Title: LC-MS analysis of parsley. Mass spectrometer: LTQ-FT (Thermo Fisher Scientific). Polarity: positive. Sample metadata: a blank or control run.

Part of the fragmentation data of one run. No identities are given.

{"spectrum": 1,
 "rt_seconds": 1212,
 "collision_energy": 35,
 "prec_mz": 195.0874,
 "peak_mz": [89.0217, 109.9375, 132.9035, 138.0001, 149.0517, 151.1594, 162.9987, 167.0350, 176.8450],
 "intensity": [23, 39, 27, 999, 27, 62, 28, 34, 749]}

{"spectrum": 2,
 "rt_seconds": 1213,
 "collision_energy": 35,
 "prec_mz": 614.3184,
 "peak_mz": [307.3551, 459.4041, 488.9811, 517.4329, 523.2586, 567.7924, 572.8287, 575.8628, 577.7347, 590.4804, 595.6180, 596.8759, 599.4808],
 "intensity": [84, 127, 176, 237, 501, 850, 178, 200, 234, 384, 999, 284, 447]}

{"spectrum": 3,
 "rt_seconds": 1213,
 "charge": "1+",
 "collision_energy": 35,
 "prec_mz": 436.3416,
 "peak_mz": [148.9365, 278.9543, 362.0754, 390.9702, 417.7833],
 "intensity": [26, 24, 22, 999, 47]}

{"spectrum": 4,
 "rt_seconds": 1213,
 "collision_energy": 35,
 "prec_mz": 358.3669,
 "peak_mz": [106.1282, 227.2711, 270.2272, 294.0244, 296.2064, 298.3048, 300.0727, 315.1482, 322.0377, 323.2384, 326.0196, 337.8804, 339.7186, 344.0077, 348.9709],
 "intensity": [114, 37, 33, 28, 195, 37, 35, 186, 159, 20, 34, 35, 999, 56, 27]}

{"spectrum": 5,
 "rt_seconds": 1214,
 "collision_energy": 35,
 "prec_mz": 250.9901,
 "peak_mz": [98.9051, 105.1226, 117.1062, 135.9597, 137.1288, 151.0561, 162.0661, 163.1689, 173.1354, 174.9523, 180.1497, 193.2090, 195.1564, 209.0064, 210.0558, 214.9942, 223.0225, 227.1595, 227.9549, 232.9331, 234.9794, 249.0581],
 "intensity": [43, 36, 52, 132, 40, 29, 27, 45, 32, 195, 120, 26, 38, 115, 119, 32, 90, 64, 39, 999, 163, 37]}

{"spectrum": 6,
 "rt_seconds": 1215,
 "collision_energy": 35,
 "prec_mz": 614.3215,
 "peak_mz": [236.9016, 269.1115, 347.7921, 402.2995, 404.8855, 458.0599, 463.9337, 532.3214, 534.4435, 553.7468, 556.6573, 568.0670, 568.7009, 569.9669, 570.8731, 571.8080, 578.1343, 596.0732, 597.0688, 605.0873],
 "intensity": [181, 244, 226, 65, 129, 141, 64, 320, 233, 187, 168, 399, 116, 324, 105, 197, 76, 999, 582, 452]}

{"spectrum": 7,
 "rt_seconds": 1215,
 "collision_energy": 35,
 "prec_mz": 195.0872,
 "peak_mz": [88.9820, 109.9946, 133.0750, 138.0510, 139.0838, 151.0465, 163.0438, 165.0666, 176.8925],
 "intensity": [30, 38, 34, 999, 23, 56, 61, 21, 874]}

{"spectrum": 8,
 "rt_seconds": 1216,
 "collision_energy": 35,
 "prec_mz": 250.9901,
 "peak_mz": [98.9401, 107.0604, 117.0428, 135.1644, 136.1015, 137.1482, 173.8914, 175.0109, 180.0337, 181.0192, 194.0532, 205.0764, 206.9762, 208.9380, 210.0061, 215.2284, 223.1142, 227.0331, 232.9334, 233.8906, 235.0166, 236.0775],
 "intensity": [36, 32, 40, 26, 193, 55, 72, 214, 168, 65, 29, 62, 68, 84, 268, 43, 152, 41, 999, 37, 60, 48]}

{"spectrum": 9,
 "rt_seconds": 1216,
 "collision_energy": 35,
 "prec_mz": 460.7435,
 "peak_mz": [192.9964, 209.1818, 265.7378, 283.1489, 321.7814, 338.2915, 369.4364, 398.3051, 412.4581, 415.0834, 416.8020, 419.1599, 425.1214, 432.1427, 436.8173, 440.2184, 441.8927, 442.8301, 443.9923, 448.0511, 451.8543, 458.5325],
 "intensity": [139, 78, 71, 217, 132, 135, 73, 88, 73, 532, 87, 824, 207, 192, 61, 157, 999, 635, 150, 75, 133, 80]}

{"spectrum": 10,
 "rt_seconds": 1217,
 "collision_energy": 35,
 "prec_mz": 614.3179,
 "peak_mz": [461.9693, 492.0842, 542.3386, 543.4356, 545.7597, 555.1581, 568.1114, 569.1743, 572.6970, 575.9327, 576.7638, 579.0212, 583.9821, 590.3914, 591.0500, 596.1987, 597.7020],
 "intensity": [129, 48, 508, 192, 99, 99, 226, 126, 39, 336, 124, 68, 180, 95, 123, 999, 115]}

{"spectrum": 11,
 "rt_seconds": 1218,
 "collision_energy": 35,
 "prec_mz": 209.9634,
 "peak_mz": [140.1630, 169.0268, 191.8667, 194.1392],
 "intensity": [22, 47, 999, 49]}

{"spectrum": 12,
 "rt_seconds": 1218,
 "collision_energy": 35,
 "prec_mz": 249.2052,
 "peak_mz": [109.1355, 115.0336, 116.9937, 123.0991, 124.8722, 133.0606, 134.9146, 161.1824, 172.9798, 174.9859, 178.9889, 189.1333, 191.0488, 193.1549, 203.0188, 204.8786, 206.9596, 207.9893, 221.0435, 231.0873, 233.0859, 239.1089],
 "intensity": [25, 431, 158, 22, 27, 45, 27, 87, 999, 52, 54, 36, 26, 64, 117, 78, 28, 74, 111, 644, 46, 31]}

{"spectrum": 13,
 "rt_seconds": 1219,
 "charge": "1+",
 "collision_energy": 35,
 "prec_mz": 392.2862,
 "peak_mz": [148.9220, 150.1667, 166.9967, 192.7795, 240.7585, 241.8300, 274.0895, 279.0341, 280.1023, 296.7534, 320.9557, 329.3214, 346.2570, 347.2614, 350.8735, 353.3255, 364.0336, 374.0008, 374.7962, 379.7848, 383.0397, 390.2227],
 "intensity": [999, 337, 297, 40, 30, 26, 106, 131, 528, 45, 62, 33, 175, 187, 177, 322, 160, 247, 125, 55, 91, 47]}

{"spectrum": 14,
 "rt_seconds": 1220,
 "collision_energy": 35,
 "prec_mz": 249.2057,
 "peak_mz": [109.0043, 115.0947, 116.9965, 132.8297, 173.0949, 174.9359, 176.9230, 179.0896, 191.0671, 193.1239, 203.2022, 205.1168, 208.0656, 208.9926, 220.9671, 231.1346, 234.0463],
 "intensity": [23, 238, 65, 35, 999, 53, 30, 20, 28, 154, 125, 49, 82, 47, 72, 386, 35]}

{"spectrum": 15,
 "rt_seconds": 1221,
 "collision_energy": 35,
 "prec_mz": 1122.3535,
 "peak_mz": [444.0730, 555.0853, 645.9501, 665.8613, 667.4105, 745.8301, 758.3203, 766.0802, 767.4727, 778.1193, 779.1169, 790.1834, 858.2054, 878.1581, 879.2179, 890.1438, 891.3230, 970.2167, 971.1071, 990.1614, 991.1586],
 "intensity": [21, 28, 23, 33, 25, 28, 70, 61, 41, 201, 34, 85, 84, 420, 119, 335, 96, 23, 39, 999, 380]}

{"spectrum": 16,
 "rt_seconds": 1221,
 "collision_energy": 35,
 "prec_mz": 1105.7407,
 "peak_mz": [1099.7258],
 "intensity": [999]}

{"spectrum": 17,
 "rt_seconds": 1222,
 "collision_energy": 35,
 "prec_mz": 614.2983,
 "peak_mz": [307.6939, 509.4190, 518.0591, 526.0597, 541.9081, 544.4133, 552.5871, 568.9716, 569.8510, 575.8154, 595.5613, 596.2079, 597.0575, 598.9143],
 "intensity": [524, 126, 429, 999, 356, 91, 107, 271, 247, 156, 304, 476, 224, 581]}

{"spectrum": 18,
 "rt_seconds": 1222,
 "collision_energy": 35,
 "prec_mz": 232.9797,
 "peak_mz": [176.9509, 187.1009, 191.8874, 194.9112, 209.7834, 215.0253, 217.9389],
 "intensity": [32, 21, 999, 31, 216, 50, 165]}

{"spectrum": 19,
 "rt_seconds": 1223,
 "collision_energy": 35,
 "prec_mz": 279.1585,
 "peak_mz": [149.0405, 166.9195, 204.9026, 233.1560, 237.7763, 251.1070, 252.0429, 261.0564],
 "intensity": [248, 48, 999, 33, 89, 32, 22, 97]}

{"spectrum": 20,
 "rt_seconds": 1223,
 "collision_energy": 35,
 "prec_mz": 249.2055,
 "peak_mz": [114.9696, 116.9579, 123.1592, 134.9854, 144.0769, 158.9237, 161.0951, 172.9506, 175.1241, 178.7840, 189.1338, 191.1185, 193.2240, 202.9344, 205.1445, 207.0793, 207.9908, 208.9225, 221.1384, 231.0334, 233.9968, 239.9827],
 "intensity": [414, 121, 22, 67, 21, 72, 33, 999, 115, 24, 51, 48, 41, 104, 34, 63, 26, 40, 119, 436, 28, 22]}

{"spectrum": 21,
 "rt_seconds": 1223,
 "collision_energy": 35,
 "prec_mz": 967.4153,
 "peak_mz": [912.1625, 920.1471, 948.3923, 950.5806],
 "intensity": [431, 382, 407, 999]}

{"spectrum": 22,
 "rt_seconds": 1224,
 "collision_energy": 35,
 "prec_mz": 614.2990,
 "peak_mz": [399.2037, 465.8568, 488.9299, 524.9048, 538.7386, 558.6942, 568.0915, 572.8406, 575.9562, 577.5641, 585.9931, 587.0009, 590.5665, 596.3867],
 "intensity": [199, 78, 256, 376, 368, 50, 482, 92, 92, 326, 999, 461, 440, 207]}

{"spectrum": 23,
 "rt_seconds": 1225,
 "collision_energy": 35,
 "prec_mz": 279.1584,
 "peak_mz": [148.9297, 167.0115, 204.9043, 234.8650, 237.2935, 237.9522, 260.9898],
 "intensity": [332, 95, 999, 20, 31, 85, 55]}

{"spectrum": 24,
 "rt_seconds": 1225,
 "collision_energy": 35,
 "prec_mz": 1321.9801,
 "peak_mz": [645.8213, 654.0101, 754.0463, 755.1940, 766.2778, 767.2610, 778.1702, 838.1398, 866.1687, 866.9996, 878.2772, 966.1532, 967.0331, 978.1110, 990.0930, 1070.1753, 1078.1066, 1090.2395, 1091.0975, 1170.2698, 1190.1986, 1191.1877],
 "intensity": [35, 58, 43, 38, 59, 59, 71, 29, 39, 44, 84, 26, 46, 259, 190, 28, 377, 761, 63, 28, 999, 82]}

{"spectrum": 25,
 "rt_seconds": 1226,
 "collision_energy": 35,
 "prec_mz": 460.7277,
 "peak_mz": [142.8882, 209.1237, 309.1890, 372.1293, 384.6930, 385.8851, 396.9220, 397.7404, 400.8896, 414.0725, 415.1862, 417.1217, 417.9446, 419.0632, 424.7331, 433.3984, 437.9141, 438.5392, 442.0211, 443.2540, 444.9657, 450.9307],
 "intensity": [99, 149, 160, 252, 90, 158, 398, 134, 107, 289, 545, 381, 84, 905, 94, 132, 94, 649, 547, 999, 84, 724]}

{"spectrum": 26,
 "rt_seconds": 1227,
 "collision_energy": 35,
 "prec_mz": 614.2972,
 "peak_mz": [222.2621, 280.0191, 282.8811, 323.7564, 346.9172, 443.0175, 489.7748, 502.1758, 507.3123, 514.4290, 522.7154, 525.9995, 527.5745, 539.4001, 542.7030, 569.0812, 572.9981, 589.1056, 590.5298, 595.2823, 596.1330, 596.8703],
 "intensity": [179, 217, 126, 173, 260, 171, 127, 281, 219, 112, 288, 59, 294, 229, 340, 218, 231, 667, 111, 321, 999, 753]}

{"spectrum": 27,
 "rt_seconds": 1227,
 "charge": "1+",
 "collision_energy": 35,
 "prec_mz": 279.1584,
 "peak_mz": [149.0778, 166.9819, 204.8268, 222.9384, 235.2967, 237.7405, 260.9236],
 "intensity": [318, 88, 999, 22, 23, 127, 144]}

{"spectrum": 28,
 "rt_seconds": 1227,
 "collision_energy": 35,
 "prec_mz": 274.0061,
 "peak_mz": [119.1521, 163.1417, 165.1669, 175.1080, 184.1600, 189.2227, 192.2461, 194.1670, 203.2384, 213.2451, 218.1104, 228.1398, 231.1269, 232.0541, 233.0530, 246.9259, 251.1181, 253.8222, 255.1451, 255.9219, 257.0789, 258.1157],
 "intensity": [60, 188, 156, 90, 58, 54, 65, 80, 100, 64, 99, 120, 54, 133, 999, 271, 88, 101, 694, 745, 330, 123]}

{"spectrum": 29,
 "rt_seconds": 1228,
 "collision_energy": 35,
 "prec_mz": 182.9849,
 "peak_mz": [141.8218, 164.8759],
 "intensity": [999, 34]}

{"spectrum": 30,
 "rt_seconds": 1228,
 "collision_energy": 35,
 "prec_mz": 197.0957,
 "peak_mz": [104.9987, 119.0362, 179.0026],
 "intensity": [999, 334, 73]}
